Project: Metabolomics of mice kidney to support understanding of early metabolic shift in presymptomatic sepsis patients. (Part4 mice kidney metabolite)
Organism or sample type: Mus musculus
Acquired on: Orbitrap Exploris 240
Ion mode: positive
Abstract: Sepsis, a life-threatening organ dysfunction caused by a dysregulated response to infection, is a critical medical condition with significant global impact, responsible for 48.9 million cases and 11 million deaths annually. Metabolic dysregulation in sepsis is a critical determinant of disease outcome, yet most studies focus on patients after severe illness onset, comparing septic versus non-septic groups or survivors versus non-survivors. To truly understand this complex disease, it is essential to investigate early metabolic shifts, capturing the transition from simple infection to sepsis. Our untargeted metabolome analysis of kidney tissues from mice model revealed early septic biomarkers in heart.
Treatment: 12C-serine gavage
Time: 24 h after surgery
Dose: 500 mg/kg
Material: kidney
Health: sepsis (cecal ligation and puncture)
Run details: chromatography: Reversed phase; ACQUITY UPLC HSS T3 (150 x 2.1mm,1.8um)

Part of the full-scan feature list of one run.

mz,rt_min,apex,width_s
844.932,6.17,2.6e5,3
415.748,6.17,2.5e5,3
117.055,6.18,1.2e6,4
475.251,6.18,8.4e5,3
497.233,6.18,7.2e5,3
192.069,6.18,5.0e5,5
144.065,6.18,4.0e5,3
289.116,6.19,2.1e6,4
259.105,6.19,1.6e6,3
439.267,6.19,1.3e6,3
382.227,6.19,1.1e6,3
410.719,6.19,7.7e5,3
541.650,6.19,5.3e5,3
820.437,6.19,4.9e5,3
185.128,6.19,4.5e5,3
454.228,6.19,4.3e5,3
818.496,6.19,4.0e5,3
346.180,6.19,4.0e5,3
615.831,6.19,3.7e5,3
209.138,6.19,3.4e5,3
432.245,6.19,3.3e5,3
605.837,6.19,3.0e5,3
120.081,6.19,3.0e5,3
647.344,6.19,2.5e5,4
594.847,6.21,1.4e6,3
243.134,6.21,1.1e6,3
692.918,6.21,9.5e5,3
326.169,6.21,6.8e5,3
261.144,6.21,6.7e5,3
393.727,6.21,6.2e5,3
735.402,6.21,6.2e5,3
304.187,6.21,5.8e5,7
391.237,6.21,4.7e5,5
171.115,6.21,3.4e5,3
401.203,6.21,3.2e5,3
236.089,6.21,2.9e5,5
599.391,6.22,2.3e6,3
462.890,6.22,1.8e6,3
693.832,6.22,1.7e6,3
593.345,6.22,1.7e6,3
472.240,6.22,1.6e6,3
584.377,6.22,1.2e6,3
265.122,6.22,1.1e6,3
360.217,6.22,9.9e5,3
175.126,6.22,7.7e5,3
211.058,6.22,7.5e5,3
621.766,6.22,6.3e5,3
371.229,6.22,6.3e5,3
494.223,6.22,6.0e5,3
389.239,6.22,4.2e5,5
339.164,6.22,4.0e5,3
472.325,6.22,3.9e5,5
190.050,6.22,3.8e5,3
379.877,6.22,3.7e5,3
115.075,6.22,3.7e5,3
173.081,6.22,3.6e5,3
583.641,6.22,3.3e5,3
445.511,6.22,3.2e5,3
402.235,6.22,2.9e5,3
390.188,6.22,2.6e5,3
509.794,6.23,1.8e6,3
160.097,6.23,1.4e6,3
549.986,6.23,1.2e6,3
233.150,6.23,9.7e5,3
327.140,6.23,9.1e5,3
246.170,6.23,7.5e5,3
292.692,6.23,7.1e5,3
76.039,6.23,6.7e5,3
843.142,6.23,5.0e5,3
632.608,6.23,4.9e5,3
135.102,6.23,3.4e5,5
456.268,6.23,3.4e5,3
357.729,6.23,3.0e5,3
559.322,6.23,2.7e5,4
477.266,6.23,2.7e5,3
415.261,6.24,9.6e5,3
312.153,6.24,8.9e5,3
576.317,6.24,8.3e5,3
290.171,6.24,6.7e5,3
147.076,6.24,6.5e5,3
360.202,6.24,6.1e5,3
346.137,6.24,6.0e5,3
486.051,6.24,4.7e5,3
743.431,6.24,4.1e5,3
485.800,6.24,4.1e5,3
743.180,6.24,4.0e5,3
288.155,6.24,3.6e5,3
635.368,6.24,3.5e5,3
338.171,6.24,3.2e5,5
435.762,6.24,2.6e5,3
314.208,6.25,1.5e6,3
324.156,6.25,9.4e5,3
387.297,6.25,7.4e5,3
332.182,6.25,3.6e5,5
285.124,6.25,3.5e5,3
410.201,6.25,3.4e5,3
614.797,6.25,3.4e5,3
348.213,6.25,3.0e5,4
529.651,6.25,2.7e5,3
296.158,6.26,2.0e6,3
